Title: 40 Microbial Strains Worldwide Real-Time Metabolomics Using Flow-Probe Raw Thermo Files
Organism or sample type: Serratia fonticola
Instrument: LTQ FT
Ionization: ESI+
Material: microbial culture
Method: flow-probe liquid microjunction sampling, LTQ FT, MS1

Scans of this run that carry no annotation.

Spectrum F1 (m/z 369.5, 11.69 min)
115.0 62
281.1 20
306.3 100
307.4 11
333.3 11
350.3 76
351.2 999
352.2 261
352.9 15

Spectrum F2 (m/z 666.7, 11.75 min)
305.3 14
309.4 24
311.3 14
333.3 119
334.3 32
347.2 15
351.2 999
352.3 226
353.3 44
369.3 393
370.4 76
393.4 41
411.4 104
412.4 18
629.6 18
647.4 880
648.4 311
649.5 92

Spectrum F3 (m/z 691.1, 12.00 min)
263.2 12
331.3 47
335.3 25
359.3 138
377.2 999
378.3 50
395.4 384
411.4 19
655.5 11
671.8 108
673.3 616
677.7 11

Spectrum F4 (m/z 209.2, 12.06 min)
134.9 97
149.9 48
181.0 117
182.0 21
190.9 999
191.9 185
193.0 282
194.0 106
208.9 165

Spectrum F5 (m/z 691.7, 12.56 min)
331.2 28
335.3 28
359.3 126
360.3 12
377.2 999
378.3 244
395.2 410
396.3 89
672.3 27
673.3 460
674.2 273

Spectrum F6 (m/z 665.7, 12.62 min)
305.3 12
309.4 29
333.3 113
345.2 33
349.2 29
350.4 29
351.3 999
352.3 169
369.3 317
370.3 71
393.5 23
411.4 114
608.3 55
621.4 20
646.5 183
647.3 694
648.5 193
656.1 12

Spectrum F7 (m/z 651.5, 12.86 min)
337.3 35
351.4 77
359.4 25
361.4 64
369.2 15
377.4 336
378.3 120
379.3 609
380.4 128
395.3 123
396.4 13
397.3 225
398.3 12
632.5 186
633.4 999
634.5 299

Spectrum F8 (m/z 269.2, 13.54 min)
250.1 16
251.0 101
252.0 200
252.9 999
253.9 242
254.9 176
256.0 60
269.0 18

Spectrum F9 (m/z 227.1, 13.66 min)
170.9 37
198.1 25
199.0 57
208.1 31
208.9 999
210.0 336
210.8 696
211.9 81
213.0 157
226.9 50

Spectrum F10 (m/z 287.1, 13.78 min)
268.9 219
270.0 280
270.9 999
272.0 80
287.0 14

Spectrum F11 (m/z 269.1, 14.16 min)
135.9 30
200.0 17
241.0 15
250.1 63
251.0 228
252.1 262
252.9 999
253.9 206
255.0 202
255.9 24
269.0 16

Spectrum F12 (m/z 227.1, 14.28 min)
171.0 36
197.9 19
199.1 24
208.1 34
208.9 999
209.9 331
210.9 827
211.9 133
213.0 165
226.9 26

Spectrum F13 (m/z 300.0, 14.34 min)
271.0 20
273.0 38
281.1 999
282.1 953
283.0 231
290.8 20

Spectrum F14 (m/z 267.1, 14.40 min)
136.0 19
249.0 319
249.9 168
250.9 999
252.0 246
253.0 260
253.9 61
255.0 14
267.0 72

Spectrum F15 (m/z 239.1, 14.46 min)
169.0 78
211.0 38
220.0 220
221.0 999
222.0 232

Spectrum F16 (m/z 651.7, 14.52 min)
351.3 11
377.4 230
378.3 79
379.3 620
380.3 151
395.3 126
397.3 170
398.3 22
615.5 11
632.2 106
633.3 999
634.3 336
641.5 12

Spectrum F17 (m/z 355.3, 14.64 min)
266.9 912
268.0 190
269.0 21
284.8 999
285.9 231
337.0 388
338.0 86
339.1 75
340.1 20

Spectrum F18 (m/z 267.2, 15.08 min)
136.0 35
199.0 24
239.2 28
248.1 27
248.9 444
249.9 137
250.9 999
251.8 243
253.0 175
254.0 52
267.0 53

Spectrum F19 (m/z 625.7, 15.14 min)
333.3 19
351.3 792
352.3 245
369.3 279
370.3 86
606.4 509
607.4 999
608.4 232
608.9 16

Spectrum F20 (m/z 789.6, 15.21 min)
593.5 999
594.5 275
606.5 29
757.5 112
758.5 30
768.9 29
770.7 165
771.4 259
772.4 71
776.7 70

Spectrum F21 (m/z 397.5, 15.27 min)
158.0 29
333.5 13
334.4 13
369.2 12
378.3 964
379.2 999
380.3 251
383.0 106

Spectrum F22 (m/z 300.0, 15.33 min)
245.0 24
264.1 25
271.1 153
281.0 480
282.1 999
283.0 280
290.9 25
291.6 23

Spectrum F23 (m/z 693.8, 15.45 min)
359.3 25
360.3 33
377.3 522
378.3 539
379.3 121
395.4 151
396.3 186
397.3 62
587.9 10
674.4 999
675.5 229
676.5 65
680.5 10
